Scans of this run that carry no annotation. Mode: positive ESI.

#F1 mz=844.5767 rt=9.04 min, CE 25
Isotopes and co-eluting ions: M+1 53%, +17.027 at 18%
peak_mz & Relative intensity \\
86.0968 & 7 \\
162.9554 & 7 \\
184.0729 & 100 \\
264.2680 & 16 \\
785.4492 & 10 \\

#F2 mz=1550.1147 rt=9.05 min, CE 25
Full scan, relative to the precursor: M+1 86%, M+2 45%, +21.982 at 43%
peak_mz & Relative intensity \\
86.0968 & 4 \\
184.0728 & 100 \\
744.5522 & 10 \\
806.5677 & 11 \\

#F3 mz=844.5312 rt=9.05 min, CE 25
peak_mz & Relative intensity \\
86.0968 & 8 \\
162.9554 & 8 \\
184.0729 & 100 \\
264.2681 & 13 \\
785.4498 & 12 \\

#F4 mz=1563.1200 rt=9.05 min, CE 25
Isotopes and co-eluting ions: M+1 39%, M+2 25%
peak_mz & Relative intensity \\
86.0968 & 4 \\
184.0728 & 100 \\
185.0764 & 6 \\
756.5520 & 6 \\
757.5554 & 5 \\
806.5674 & 6 \\
807.5704 & 6 \\

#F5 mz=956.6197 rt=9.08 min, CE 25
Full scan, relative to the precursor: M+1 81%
peak_mz & Relative intensity \\
286.9894 & 9 \\
341.3042 & 7 \\
651.5330 & 100 \\

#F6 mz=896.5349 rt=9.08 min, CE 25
peak_mz & Relative intensity \\
86.0967 & 19 \\
146.9816 & 20 \\
184.0730 & 27 \\
550.3278 & 5 \\
623.5029 & 10 \\
645.4839 & 100 \\
769.4758 & 58 \\
828.5491 & 82 \\

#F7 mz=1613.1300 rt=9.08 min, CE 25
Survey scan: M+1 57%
peak_mz & Relative intensity \\
184.0728 & 100 \\
185.0764 & 6 \\
806.5676 & 13 \\
807.5706 & 13 \\

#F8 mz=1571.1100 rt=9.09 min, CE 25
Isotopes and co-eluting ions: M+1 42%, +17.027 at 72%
peak_mz & Relative intensity \\
86.0968 & 4 \\
184.0728 & 100 \\
185.0764 & 6 \\
764.5574 & 5 \\
765.5605 & 5 \\
806.5676 & 7 \\
807.5709 & 7 \\

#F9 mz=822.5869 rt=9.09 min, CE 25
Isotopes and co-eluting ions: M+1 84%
peak_mz & Relative intensity \\
86.0967 & 4 \\
184.0728 & 100 \\
185.0765 & 7 \\
222.0884 & 4 \\

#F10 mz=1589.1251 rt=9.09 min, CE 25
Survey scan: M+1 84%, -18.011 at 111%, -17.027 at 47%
peak_mz & Relative intensity \\
86.0967 & 4 \\
184.0728 & 100 \\
185.0764 & 6 \\
782.5676 & 6 \\
783.5709 & 6 \\
806.5676 & 6 \\
807.5707 & 6 \\

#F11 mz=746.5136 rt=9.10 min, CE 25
peak_mz & Relative intensity \\
184.0728 & 100 \\
185.0764 & 25 \\
186.0775 & 10 \\

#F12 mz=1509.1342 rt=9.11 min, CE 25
peak_mz & Relative intensity \\
184.0728 & 100 \\
703.5735 & 5 \\
806.5677 & 9 \\

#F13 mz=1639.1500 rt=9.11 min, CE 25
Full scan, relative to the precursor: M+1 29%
peak_mz & Relative intensity \\
86.0968 & 4 \\
184.0728 & 100 \\
185.0765 & 6 \\
806.5682 & 6 \\
807.5711 & 5 \\
832.5836 & 5 \\
833.5869 & 5 \\

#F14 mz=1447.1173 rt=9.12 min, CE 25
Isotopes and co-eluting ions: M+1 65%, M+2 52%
peak_mz & Relative intensity \\
184.0728 & 100 \\
703.5735 & 5 \\
744.5524 & 9 \\

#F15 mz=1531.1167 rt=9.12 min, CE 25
peak_mz & Relative intensity \\
86.0968 & 28 \\
146.9815 & 19 \\
184.0730 & 16 \\
198.0885 & 7 \\
542.4897 & 81 \\
623.5020 & 5 \\
645.4838 & 57 \\
666.4818 & 100 \\
725.5551 & 95 \\
769.4759 & 36 \\
828.5496 & 62 \\
1531.1143 & 5 \\

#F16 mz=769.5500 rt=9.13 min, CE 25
peak_mz & Relative intensity \\
146.9815 & 21 \\
184.0729 & 100 \\
185.0765 & 13 \\
186.0775 & 4 \\
623.5013 & 5 \\
645.4837 & 53 \\

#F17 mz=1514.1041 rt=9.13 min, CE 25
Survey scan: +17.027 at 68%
peak_mz & Relative intensity \\
184.0728 & 100 \\
185.0764 & 15 \\
186.0774 & 5 \\
707.5400 & 4 \\
807.5708 & 5 \\

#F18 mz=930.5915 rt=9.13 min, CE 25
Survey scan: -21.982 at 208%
peak_mz & Relative intensity \\
81.0701 & 5 \\
95.0857 & 6 \\
184.0729 & 10 \\
308.0659 & 8 \\
339.2897 & 5 \\
627.5333 & 7 \\
651.5325 & 5 \\
652.5325 & 11 \\
653.5455 & 100 \\
747.5261 & 11 \\

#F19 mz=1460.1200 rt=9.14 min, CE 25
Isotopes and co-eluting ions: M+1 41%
peak_mz & Relative intensity \\
184.0728 & 100 \\
185.0765 & 7 \\
756.5526 & 5 \\
757.5557 & 5 \\

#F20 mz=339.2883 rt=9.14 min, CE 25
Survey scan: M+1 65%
peak_mz & Relative intensity \\
81.0703 & 7 \\
83.0859 & 7 \\
93.0702 & 2 \\
95.0858 & 8 \\
97.1014 & 6 \\
107.0857 & 2 \\
109.1013 & 5 \\
111.1169 & 3 \\
121.1012 & 5 \\
123.1168 & 2 \\
135.1167 & 5 \\
149.1322 & 3 \\
265.2519 & 3 \\
339.2886 & 100 \\

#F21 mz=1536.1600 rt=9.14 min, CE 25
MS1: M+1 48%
peak_mz & Relative intensity \\
184.0728 & 100 \\
185.0765 & 6 \\
833.5870 & 5 \\

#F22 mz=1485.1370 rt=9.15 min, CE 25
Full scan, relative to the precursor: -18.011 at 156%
peak_mz & Relative intensity \\
184.0728 & 100 \\
703.5735 & 5 \\
782.5677 & 9 \\

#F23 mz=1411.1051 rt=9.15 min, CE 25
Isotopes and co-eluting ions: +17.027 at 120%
peak_mz & Relative intensity \\
184.0727 & 100 \\
185.0764 & 14 \\
707.5402 & 4 \\

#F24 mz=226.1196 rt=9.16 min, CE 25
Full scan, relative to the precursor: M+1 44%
peak_mz & Relative intensity \\
86.0968 & 7 \\
124.9997 & 6 \\
184.0728 & 100 \\
226.1198 & 55 \\

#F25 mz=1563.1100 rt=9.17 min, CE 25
peak_mz & Relative intensity \\
184.0729 & 100 \\
185.0764 & 7 \\
756.5526 & 5 \\
757.5557 & 5 \\
806.5685 & 5 \\
807.5706 & 5 \\

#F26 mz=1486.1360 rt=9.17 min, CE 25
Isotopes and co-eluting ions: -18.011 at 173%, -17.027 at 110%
peak_mz & Relative intensity \\
184.0728 & 100 \\
185.0765 & 7 \\
782.5681 & 4 \\
783.5710 & 5 \\

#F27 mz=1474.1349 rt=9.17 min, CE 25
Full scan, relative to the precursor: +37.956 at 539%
peak_mz & Relative intensity \\
184.0729 & 100 \\
185.0765 & 7 \\
770.5676 & 4 \\
771.5718 & 4 \\

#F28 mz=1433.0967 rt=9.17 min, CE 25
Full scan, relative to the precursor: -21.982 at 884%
peak_mz & Relative intensity \\
86.0968 & 7 \\
104.1072 & 5 \\
184.0728 & 100 \\
378.9868 & 5 \\
438.0605 & 10 \\
703.5735 & 5 \\
730.5353 & 6 \\

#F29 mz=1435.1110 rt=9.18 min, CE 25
peak_mz & Relative intensity \\
86.0968 & 5 \\
184.0729 & 100 \\
732.5521 & 6 \\

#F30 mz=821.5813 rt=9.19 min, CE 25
peak_mz & Relative intensity \\
184.0728 & 100 \\
185.0764 & 13 \\
821.5876 & 5 \\

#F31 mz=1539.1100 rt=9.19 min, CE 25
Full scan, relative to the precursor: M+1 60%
peak_mz & Relative intensity \\
184.0727 & 100 \\
185.0764 & 7 \\
706.5367 & 7 \\
707.5403 & 6 \\
832.5833 & 6 \\
833.5865 & 7 \\

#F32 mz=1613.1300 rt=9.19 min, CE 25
peak_mz & Relative intensity \\
86.0968 & 4 \\
184.0729 & 100 \\
185.0764 & 6 \\
806.5682 & 11 \\
807.5707 & 11 \\

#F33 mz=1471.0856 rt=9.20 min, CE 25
peak_mz & Relative intensity \\
184.0728 & 100 \\
185.0765 & 7 \\
706.5369 & 7 \\
707.5402 & 6 \\
764.5577 & 6 \\
765.5609 & 7 \\

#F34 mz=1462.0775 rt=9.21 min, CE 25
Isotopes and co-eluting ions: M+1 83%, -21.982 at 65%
peak_mz & Relative intensity \\
184.0728 & 100 \\
706.5367 & 10 \\
756.5518 & 11 \\

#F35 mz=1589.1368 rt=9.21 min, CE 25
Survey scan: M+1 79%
peak_mz & Relative intensity \\
86.0968 & 5 \\
184.0728 & 100 \\
185.0764 & 6 \\
667.4855 & 4 \\
726.5580 & 5 \\

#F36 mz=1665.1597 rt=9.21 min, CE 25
peak_mz & Relative intensity \\
86.0968 & 4 \\
184.0728 & 100 \\
185.0764 & 6 \\
832.5831 & 11 \\
833.5865 & 11 \\

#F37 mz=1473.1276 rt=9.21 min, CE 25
peak_mz & Relative intensity \\
184.0728 & 100 \\
185.0765 & 5 \\
770.5674 & 6 \\

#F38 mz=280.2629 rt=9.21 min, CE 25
peak_mz & Relative intensity \\
280.0974 & 1 \\
280.2628 & 100 \\

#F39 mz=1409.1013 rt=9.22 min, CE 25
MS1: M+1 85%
peak_mz & Relative intensity \\
184.0728 & 100 \\
703.5734 & 5 \\
706.5369 & 9 \\

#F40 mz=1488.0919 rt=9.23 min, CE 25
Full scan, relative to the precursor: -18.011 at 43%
peak_mz & Relative intensity \\
184.0727 & 100 \\
706.5366 & 10 \\
782.5674 & 10 \\

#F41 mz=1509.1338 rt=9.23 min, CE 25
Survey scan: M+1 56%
peak_mz & Relative intensity \\
184.0728 & 100 \\
703.5727 & 4 \\
806.5671 & 8 \\

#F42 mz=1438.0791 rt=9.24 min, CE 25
peak_mz & Relative intensity \\
184.0728 & 100 \\
706.5369 & 10 \\
732.5526 & 10 \\

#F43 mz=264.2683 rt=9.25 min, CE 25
peak_mz & Relative intensity \\
82.0655 & 1 \\
264.2679 & 100 \\

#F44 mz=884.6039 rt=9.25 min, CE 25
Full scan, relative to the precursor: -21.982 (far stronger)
peak_mz & Relative intensity \\
184.0729 & 6 \\
722.5514 & 1 \\
884.6033 & 100 \\

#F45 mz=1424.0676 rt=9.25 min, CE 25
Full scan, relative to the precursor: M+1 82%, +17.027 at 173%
peak_mz & Relative intensity \\
86.0967 & 4 \\
184.0728 & 100 \\
706.5366 & 10 \\
718.5371 & 10 \\
1424.0665 & 5 \\

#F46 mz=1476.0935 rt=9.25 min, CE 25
peak_mz & Relative intensity \\
184.0728 & 100 \\
706.5369 & 9 \\
770.5680 & 9 \\
1476.0970 & 4 \\

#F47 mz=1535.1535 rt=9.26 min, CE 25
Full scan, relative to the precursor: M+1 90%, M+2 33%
peak_mz & Relative intensity \\
184.0728 & 100 \\
703.5734 & 4 \\
832.5835 & 8 \\

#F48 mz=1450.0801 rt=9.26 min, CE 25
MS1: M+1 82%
peak_mz & Relative intensity \\
184.0728 & 100 \\
706.5367 & 9 \\
744.5536 & 9 \\
1450.0825 & 5 \\

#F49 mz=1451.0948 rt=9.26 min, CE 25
peak_mz & Relative intensity \\
184.0728 & 100 \\
185.0764 & 7 \\
706.5369 & 5 \\
707.5397 & 4 \\
744.5536 & 4 \\
745.5565 & 4 \\
1451.0847 & 4 \\

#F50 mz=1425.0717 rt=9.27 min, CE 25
peak_mz & Relative intensity \\
184.0728 & 100 \\
185.0765 & 8 \\
706.5367 & 6 \\
707.5399 & 6 \\
718.5378 & 6 \\
719.5397 & 6 \\
1425.0724 & 6 \\

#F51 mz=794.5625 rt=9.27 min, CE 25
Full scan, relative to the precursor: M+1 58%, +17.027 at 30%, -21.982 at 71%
peak_mz & Relative intensity \\
184.0729 & 100 \\
238.0834 & 4 \\
794.5708 & 4 \\

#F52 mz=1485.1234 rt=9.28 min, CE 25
peak_mz & Relative intensity \\
86.0968 & 4 \\
184.0728 & 100 \\
782.5676 & 5 \\

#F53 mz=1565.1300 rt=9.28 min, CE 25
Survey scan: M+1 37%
peak_mz & Relative intensity \\
184.0728 & 100 \\
185.0765 & 6 \\
732.5526 & 7 \\
733.5561 & 6 \\
832.5834 & 6 \\
833.5867 & 7 \\

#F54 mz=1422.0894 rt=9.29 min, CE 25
peak_mz & Relative intensity \\
184.0729 & 100 \\
690.5417 & 7 \\
716.5566 & 5 \\
1422.0863 & 5 \\

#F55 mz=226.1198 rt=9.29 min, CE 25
peak_mz & Relative intensity \\
86.0968 & 7 \\
124.9995 & 5 \\
184.0729 & 100 \\
226.1200 & 55 \\

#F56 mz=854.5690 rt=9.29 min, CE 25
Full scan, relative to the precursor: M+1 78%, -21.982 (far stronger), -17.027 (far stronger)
peak_mz & Relative intensity \\
86.0968 & 17 \\
95.0858 & 4 \\
146.9815 & 29 \\
184.0730 & 18 \\
265.2520 & 5 \\
577.5176 & 100 \\
649.5176 & 10 \\
671.4998 & 99 \\
795.4920 & 46 \\
854.5645 & 35 \\

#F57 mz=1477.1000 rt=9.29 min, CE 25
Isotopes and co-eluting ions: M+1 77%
peak_mz & Relative intensity \\
184.0728 & 100 \\
185.0765 & 7 \\
732.5525 & 5 \\
733.5560 & 4 \\
744.5532 & 4 \\
745.5563 & 4 \\
1477.1013 & 5 \\

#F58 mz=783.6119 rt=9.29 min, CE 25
peak_mz & Relative intensity \\
184.0729 & 100 \\
185.0764 & 13 \\

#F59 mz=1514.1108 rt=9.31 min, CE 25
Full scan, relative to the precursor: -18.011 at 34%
peak_mz & Relative intensity \\
184.0727 & 100 \\
732.5523 & 10 \\
782.5675 & 9 \\

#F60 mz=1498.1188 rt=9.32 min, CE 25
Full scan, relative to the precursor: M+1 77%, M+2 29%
peak_mz & Relative intensity \\
184.0728 & 100 \\
732.5524 & 8 \\
766.5723 & 15 \\

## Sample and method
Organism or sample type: Homo sapiens
Mass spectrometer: ABI Sciex 6600 TripleTOF
Study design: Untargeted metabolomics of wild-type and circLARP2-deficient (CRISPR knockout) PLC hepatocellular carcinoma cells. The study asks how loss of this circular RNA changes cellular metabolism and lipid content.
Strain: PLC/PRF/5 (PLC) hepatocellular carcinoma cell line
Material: Cultured cells
Genotype: circLARP2 knockout
Sample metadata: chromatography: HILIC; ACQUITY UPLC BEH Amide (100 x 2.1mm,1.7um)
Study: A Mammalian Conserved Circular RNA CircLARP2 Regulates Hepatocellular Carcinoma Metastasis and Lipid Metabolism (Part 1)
